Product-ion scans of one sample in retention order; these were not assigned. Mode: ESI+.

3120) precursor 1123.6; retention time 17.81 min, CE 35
(994.5,6)
(995.7,4)
(1037.6,3)
(1065.6,100)
(1066.6,63)
(1067.6,17)
(1095.6,4)
(1096.7,2)
(1105.6,24)
(1106.6,16)
(1107.8,7)

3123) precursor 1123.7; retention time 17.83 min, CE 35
(863.4,2)
(898.6,2)
(994.6,7)
(995.6,3)
(1037.7,5)
(1038.8,3)
(1065.6,100)
(1066.7,60)
(1067.7,20)
(1095.7,4)
(1105.7,22)
(1106.7,16)
(1107.7,6)

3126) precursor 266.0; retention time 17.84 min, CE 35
(249.1,100)

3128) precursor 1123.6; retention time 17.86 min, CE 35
(863.5,3)
(994.6,7)
(995.6,4)
(1037.6,3)
(1038.6,2)
(1065.6,100)
(1066.6,57)
(1067.7,18)
(1095.7,3)
(1105.7,21)
(1106.7,15)
(1107.8,4)

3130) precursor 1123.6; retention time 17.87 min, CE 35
(994.6,6)
(995.6,5)
(1037.7,3)
(1038.6,2)
(1065.6,100)
(1066.6,61)
(1067.7,17)
(1095.7,4)
(1096.6,2)
(1105.6,22)
(1106.7,16)
(1107.7,4)

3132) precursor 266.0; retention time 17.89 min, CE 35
(249.1,100)

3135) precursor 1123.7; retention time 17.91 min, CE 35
(863.4,3)
(898.6,2)
(994.6,7)
(995.6,5)
(1037.7,3)
(1038.6,3)
(1065.6,100)
(1066.6,59)
(1067.6,18)
(1095.7,3)
(1105.7,24)
(1106.7,16)
(1107.8,4)

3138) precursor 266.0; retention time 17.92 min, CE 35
(249.1,100)

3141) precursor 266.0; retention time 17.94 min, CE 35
(249.0,100)

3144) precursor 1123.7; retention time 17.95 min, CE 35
(994.5,6)
(995.6,4)
(1037.7,3)
(1038.7,2)
(1065.6,100)
(1066.7,60)
(1067.7,17)
(1095.8,3)
(1096.7,3)
(1105.6,22)
(1106.7,12)
(1107.7,4)

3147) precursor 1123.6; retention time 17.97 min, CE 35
(863.5,2)
(994.6,7)
(995.5,5)
(1037.7,4)
(1038.7,2)
(1065.6,100)
(1066.6,62)
(1067.6,18)
(1095.6,3)
(1096.7,2)
(1105.7,22)
(1106.6,15)
(1107.7,6)

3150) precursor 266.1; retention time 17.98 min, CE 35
(249.1,100)

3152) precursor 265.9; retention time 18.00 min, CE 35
(249.1,100)

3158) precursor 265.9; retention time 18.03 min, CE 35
(249.1,100)

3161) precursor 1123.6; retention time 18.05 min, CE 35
(863.5,3)
(898.5,2)
(994.5,8)
(995.6,4)
(1037.6,3)
(1038.6,2)
(1065.7,100)
(1066.6,63)
(1067.7,18)
(1095.7,3)
(1096.7,2)
(1105.6,26)
(1106.7,13)
(1107.8,4)

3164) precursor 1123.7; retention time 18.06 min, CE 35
(994.6,6)
(995.5,5)
(1037.6,4)
(1038.8,3)
(1061.7,2)
(1065.6,100)
(1066.6,59)
(1067.7,19)
(1095.7,4)
(1096.6,3)
(1105.6,23)
(1106.6,14)
(1107.8,4)

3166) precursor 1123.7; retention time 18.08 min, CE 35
(863.5,2)
(898.7,2)
(994.5,7)
(995.6,6)
(1037.6,3)
(1065.6,100)
(1066.6,64)
(1067.7,23)
(1095.5,3)
(1096.7,3)
(1105.6,25)
(1106.7,18)
(1107.7,6)

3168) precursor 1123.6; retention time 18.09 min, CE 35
(863.5,3)
(898.6,3)
(994.6,9)
(995.6,6)
(1037.6,5)
(1038.7,3)
(1065.7,100)
(1066.6,63)
(1067.7,19)
(1095.7,4)
(1096.7,2)
(1105.6,26)
(1106.7,15)
(1107.8,5)

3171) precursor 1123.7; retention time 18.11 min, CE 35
(863.5,3)
(898.6,2)
(994.6,8)
(995.6,3)
(1037.6,3)
(1038.7,3)
(1065.7,100)
(1066.6,60)
(1067.6,20)
(1095.6,3)
(1096.6,2)
(1105.7,22)
(1106.7,15)
(1107.7,5)

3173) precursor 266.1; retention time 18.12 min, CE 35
(249.0,100)

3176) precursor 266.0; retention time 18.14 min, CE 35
(249.0,100)

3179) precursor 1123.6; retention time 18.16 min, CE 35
(863.4,3)
(994.6,7)
(995.6,5)
(1037.7,4)
(1038.6,3)
(1065.6,100)
(1066.6,60)
(1067.6,18)
(1095.6,3)
(1105.6,23)
(1106.6,14)
(1107.7,4)

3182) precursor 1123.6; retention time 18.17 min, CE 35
(863.5,2)
(994.6,7)
(995.6,5)
(1037.7,4)
(1065.6,100)
(1066.6,65)
(1067.6,20)
(1095.7,4)
(1096.7,2)
(1105.6,21)
(1106.6,17)
(1107.6,6)

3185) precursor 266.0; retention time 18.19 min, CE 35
(249.0,100)

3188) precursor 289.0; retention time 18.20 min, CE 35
(127.0,100)
(128.0,2)

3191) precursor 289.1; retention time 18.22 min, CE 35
(127.0,100)
(128.1,3)

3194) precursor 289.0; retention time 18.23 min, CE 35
(127.0,100)

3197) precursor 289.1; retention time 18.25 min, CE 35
(127.0,100)
(128.0,3)

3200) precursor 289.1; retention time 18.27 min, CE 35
(127.0,100)
(127.9,2)

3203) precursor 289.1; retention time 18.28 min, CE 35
(127.0,100)
(128.1,3)

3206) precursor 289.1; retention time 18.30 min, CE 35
(127.0,100)
(128.1,3)

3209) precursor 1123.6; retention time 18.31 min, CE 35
(863.5,2)
(994.5,7)
(995.5,6)
(1037.7,3)
(1065.6,100)
(1066.6,59)
(1067.8,16)
(1095.6,5)
(1105.6,23)
(1106.6,16)
(1107.7,6)

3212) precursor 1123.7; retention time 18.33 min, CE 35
(863.4,2)
(994.6,7)
(995.7,4)
(1037.6,4)
(1038.7,3)
(1065.7,100)
(1066.6,57)
(1067.6,18)
(1095.6,3)
(1105.7,24)
(1106.7,16)
(1107.6,4)

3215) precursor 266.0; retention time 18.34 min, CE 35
(249.1,100)

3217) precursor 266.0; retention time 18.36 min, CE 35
(249.0,100)

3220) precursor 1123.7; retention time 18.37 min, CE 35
(864.6,2)
(994.6,9)
(995.6,5)
(1037.6,4)
(1038.6,3)
(1065.6,100)
(1066.6,63)
(1067.6,18)
(1095.6,4)
(1105.6,24)
(1106.6,14)
(1107.6,4)

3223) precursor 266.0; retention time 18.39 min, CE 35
(249.1,100)

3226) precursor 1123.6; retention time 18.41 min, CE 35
(863.6,2)
(994.6,8)
(995.7,5)
(1037.6,4)
(1038.6,3)
(1065.6,100)
(1066.6,70)
(1067.7,19)
(1095.6,5)
(1105.6,26)
(1106.7,16)
(1107.8,5)

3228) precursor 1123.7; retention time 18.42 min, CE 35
(863.5,2)
(994.6,7)
(995.6,4)
(1037.6,4)
(1065.6,100)
(1066.6,59)
(1067.7,19)
(1095.6,3)
(1096.6,2)
(1105.6,25)
(1106.6,14)
(1107.7,4)

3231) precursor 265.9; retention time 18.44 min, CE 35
(220.0,2)
(249.0,100)

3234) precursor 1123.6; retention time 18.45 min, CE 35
(863.6,2)
(864.4,2)
(994.6,6)
(995.6,5)
(996.7,3)
(1037.5,3)
(1065.6,100)
(1066.6,70)
(1067.7,19)
(1095.5,2)
(1096.7,2)
(1105.7,24)
(1106.7,14)
(1107.7,7)

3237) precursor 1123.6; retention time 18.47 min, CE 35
(863.4,2)
(898.6,2)
(994.6,7)
(995.6,4)
(1037.6,3)
(1065.6,100)
(1066.6,57)
(1067.7,16)
(1095.6,3)
(1096.6,3)
(1105.6,22)
(1106.6,15)
(1107.7,4)

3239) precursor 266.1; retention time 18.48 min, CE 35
(249.0,100)

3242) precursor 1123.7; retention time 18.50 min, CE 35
(863.4,3)
(994.6,8)
(995.6,5)
(1037.6,3)
(1038.6,3)
(1065.6,100)
(1066.6,55)
(1067.7,18)
(1095.5,4)
(1096.5,2)
(1105.6,23)
(1106.7,14)
(1107.7,6)

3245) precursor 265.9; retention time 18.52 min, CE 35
(249.0,100)

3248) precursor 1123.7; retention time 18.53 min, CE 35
(994.6,8)
(995.6,4)
(1037.7,4)
(1038.6,2)
(1065.6,100)
(1066.6,65)
(1067.7,21)
(1095.5,4)
(1105.6,23)
(1106.7,16)
(1107.9,3)

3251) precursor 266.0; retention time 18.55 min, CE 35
(249.1,100)

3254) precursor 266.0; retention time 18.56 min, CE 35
(249.0,100)

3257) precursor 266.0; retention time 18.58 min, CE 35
(249.1,100)

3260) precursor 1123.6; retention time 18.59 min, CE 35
(898.6,2)
(994.6,7)
(995.6,5)
(1037.6,4)
(1038.7,3)
(1065.6,100)
(1066.6,58)
(1067.6,19)
(1095.6,3)
(1105.6,22)
(1106.7,13)
(1107.8,5)

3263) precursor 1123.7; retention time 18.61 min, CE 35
(863.5,3)
(994.6,8)
(995.5,5)
(1037.7,4)
(1038.7,2)
(1065.6,100)
(1066.6,64)
(1067.6,19)
(1095.6,3)
(1105.7,23)
(1106.7,13)
(1107.7,5)

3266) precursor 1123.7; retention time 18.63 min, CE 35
(863.5,3)
(898.6,2)
(994.6,8)
(995.5,5)
(1037.7,3)
(1038.7,3)
(1065.6,100)
(1066.6,69)
(1067.7,18)
(1095.7,4)
(1105.7,25)
(1106.7,16)
(1107.8,5)

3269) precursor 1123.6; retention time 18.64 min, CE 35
(863.5,2)
(994.6,6)
(995.6,3)
(1037.6,3)
(1038.5,2)
(1065.6,100)
(1066.7,61)
(1067.7,19)
(1095.7,3)
(1096.7,2)
(1105.7,22)
(1106.7,15)
(1107.8,4)

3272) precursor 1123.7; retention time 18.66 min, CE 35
(863.6,3)
(898.5,3)
(994.5,7)
(995.6,5)
(1037.7,4)
(1065.6,100)
(1066.6,64)
(1067.6,21)
(1095.6,4)
(1105.6,25)
(1106.6,17)
(1107.7,6)

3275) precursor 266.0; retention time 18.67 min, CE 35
(249.1,100)

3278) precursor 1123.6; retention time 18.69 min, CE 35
(863.5,3)
(994.6,9)
(995.6,4)
(1037.6,5)
(1038.6,2)
(1065.6,100)
(1066.6,59)
(1067.6,18)
(1095.6,3)
(1096.6,2)
(1105.6,27)
(1106.6,14)
(1107.7,5)

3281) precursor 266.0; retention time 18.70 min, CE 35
(249.0,100)

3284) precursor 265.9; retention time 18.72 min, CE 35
(249.0,100)

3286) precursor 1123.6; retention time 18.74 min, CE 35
(994.6,7)
(995.6,5)
(1037.6,4)
(1038.6,3)
(1065.6,100)
(1066.7,61)
(1067.7,16)
(1095.6,3)
(1096.6,2)
(1105.7,24)
(1106.7,15)
(1107.8,5)

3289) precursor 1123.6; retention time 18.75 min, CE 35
(863.4,2)
(994.6,6)
(995.6,5)
(1037.6,3)
(1065.6,100)
(1066.7,62)
(1067.7,19)
(1095.6,3)
(1096.7,2)
(1105.7,25)
(1106.7,15)
(1107.8,4)

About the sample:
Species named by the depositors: Lotus japonicus
Mass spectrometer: LTQ-FT (Thermo Fisher Scientific)
Sample: tissue: stem; ecotype: MG-20; organism: Lotus japonicus
Study: Metabolic profiling of flavonoids in Lotus japonicus
